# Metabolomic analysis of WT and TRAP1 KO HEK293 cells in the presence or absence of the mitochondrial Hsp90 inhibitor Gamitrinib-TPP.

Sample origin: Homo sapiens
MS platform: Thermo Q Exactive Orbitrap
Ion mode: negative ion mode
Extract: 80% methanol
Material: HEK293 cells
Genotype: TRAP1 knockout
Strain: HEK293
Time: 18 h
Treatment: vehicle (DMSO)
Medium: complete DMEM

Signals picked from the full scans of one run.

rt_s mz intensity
1110 408.902 7.8e4
1110 276.932 7.0e4
1110 236.911 3.1e4
1110 172.965 3.0e4
1110 200.912 2.9e4
1112 314.888 3.1e4
1112 349.912 2.4e4
1113 370.869 1.2e5
1113 474.843 6.7e4
1113 396.866 5.3e4
1113 562.860 5.0e4
1113 347.919 4.2e4
1113 411.090 3.0e4
1113 172.970 2.9e4
1113 156.042 2.4e4
1114 388.892 6.8e4
1114 110.940 6.7e4
1116 162.956 6.7e4
1116 214.969 3.5e4
1116 358.904 3.3e4
1116 114.936 3.0e4
1116 140.047 2.6e4
1117 137.941 2.3e5
1117 95.976 1.5e5
1117 184.938 1.1e5
1117 337.899 5.7e4
1117 172.966 3.3e4
1117 166.055 3.3e4
1117 486.878 3.3e4
1117 164.952 3.0e4
1118 557.177 6.8e4
1118 466.870 3.4e4
1120 120.035 1.5e5
1120 141.023 4.0e4
1120 218.964 3.8e4
1120 312.900 3.2e4
1120 187.516 2.8e4
1120 159.030 2.7e4
1121 484.880 1.8e5
1121 299.002 8.2e4
1121 414.876 6.5e4
1121 291.028 4.9e4
1121 274.948 2.3e4
1122 310.902 2.5e5
1122 137.004 1.7e5
1122 233.979 1.0e5
1122 233.925 9.7e4
1122 198.955 3.3e4
1122 207.009 3.1e4
1122 330.922 2.9e4
1122 293.891 2.7e4
1123 256.992 2.5e5
1123 407.902 1.5e5
1123 269.942 1.4e5
1123 263.036 1.1e5
1123 252.884 3.0e4
1125 449.106 2.4e4
1125 244.985 2.3e4
1126 328.925 1.7e5
1126 116.973 1.2e5
1126 180.018 4.6e4
1126 139.938 3.5e4
1126 138.988 3.2e4
1126 469.030 2.5e4
1130 136.943 3.8e4
1131 211.932 4.6e4
1131 135.032 3.9e4
1131 155.009 3.4e4
1131 452.939 2.7e4
1131 224.024 2.7e4
1133 246.981 1.3e5
1133 434.929 3.0e4
1133 119.040 2.6e4
1133 143.992 2.4e4
1134 305.023 1.4e5
1134 250.948 5.8e4
1134 364.890 3.5e4
1134 314.983 2.3e4
1135 488.906 6.6e4
1135 470.895 4.8e4
1135 534.888 4.3e4
1135 145.014 2.5e4
1135 260.874 2.5e4
1137 181.010 1.5e5
1137 292.946 1.4e5
1137 234.922 6.5e4
1137 141.023 4.2e4
1137 287.912 3.9e4
1137 286.974 3.4e4
1137 410.988 2.5e4
1138 286.912 2.2e5
1138 288.909 9.5e4
1138 313.931 3.0e4
1138 310.957 2.9e4
1251 172.958 1.6e5
1251 116.929 1.5e5
1251 217.003 1.4e5
1251 201.026 6.2e4
1251 176.984 4.3e4
1251 181.947 4.1e4
1251 156.991 3.9e4
1251 166.994 3.8e4
1251 157.012 3.0e4
1251 223.020 2.8e4
1251 143.992 2.6e4
1252 111.020 2.9e4
1255 112.004 2.8e4
1256 128.036 5.7e4
1256 88.988 5.3e4
1256 89.025 4.0e4
1258 98.025 3.1e5
1258 83.025 2.2e5
1258 155.002 1.9e5
1258 103.004 1.7e5
1258 72.993 1.1e5
1258 114.020 1.1e5
1258 85.004 7.8e4
1258 165.986 7.3e4
1258 102.020 6.6e4
1258 96.009 6.4e4
1258 88.004 6.1e4
1258 84.009 5.8e4
1258 87.009 5.2e4
1258 99.020 4.7e4
1258 89.996 4.4e4
1258 97.041 4.3e4
1258 100.004 3.9e4
1258 86.025 3.7e4
1258 196.984 3.5e4
1258 103.999 3.4e4
1258 126.965 3.3e4
1258 106.041 2.7e4
1258 118.999 2.6e4
1258 118.015 2.5e4
1259 149.009 7.1e4
1259 349.979 4.4e4
1259 115.004 4.0e4
1259 95.025 2.7e4
1260 130.015 2.6e4
1262 96.970 2.9e5
1262 94.981 2.8e5
1262 119.035 2.0e5
1262 146.966 7.9e4
1262 194.906 7.2e4
1262 255.233 6.4e4
1262 100.986 3.1e4
1266 88.004 2.8e4
1267 172.958 3.0e5
1267 178.973 5.7e4
1267 195.906 5.2e4
1267 216.929 3.4e4
1267 235.954 2.7e4
1267 254.961 2.6e4
1269 83.025 1.8e5
1271 88.004 3.7e4
1274 96.970 2.9e5
1274 83.025 2.7e5
1274 75.009 2.6e5
1274 119.035 2.3e5
1274 72.993 6.0e4
1274 111.020 5.8e4
1274 87.009 4.8e4
1274 107.025 3.0e4
1274 100.986 2.5e4
1275 194.906 2.9e5
1275 116.929 1.6e5
1275 128.036 1.5e5
1275 174.947 1.3e5
1275 242.986 1.2e5
1275 166.994 1.2e5
1275 168.989 9.0e4
1275 132.030 7.3e4
1275 178.973 6.4e4
1275 182.964 6.3e4
1275 232.979 6.1e4
1275 146.966 5.7e4
1275 149.009 5.6e4
1275 116.035 5.5e4
1275 232.925 5.5e4
1275 283.265 5.2e4
1275 125.036 5.2e4
1275 137.036 5.0e4
1275 113.036 4.9e4
1275 126.965 4.7e4
1275 191.020 4.6e4
1275 195.906 4.5e4
1275 109.041 4.4e4
1275 112.004 4.3e4
1275 349.979 4.2e4
1275 244.983 3.8e4
1275 173.958 3.8e4
1275 176.984 3.8e4
1275 127.015 3.8e4
1275 194.947 3.6e4
1275 216.929 3.6e4
1275 217.003 3.4e4
1275 181.948 3.3e4
1275 156.030 3.3e4
1275 134.036 3.2e4
1275 252.925 3.2e4
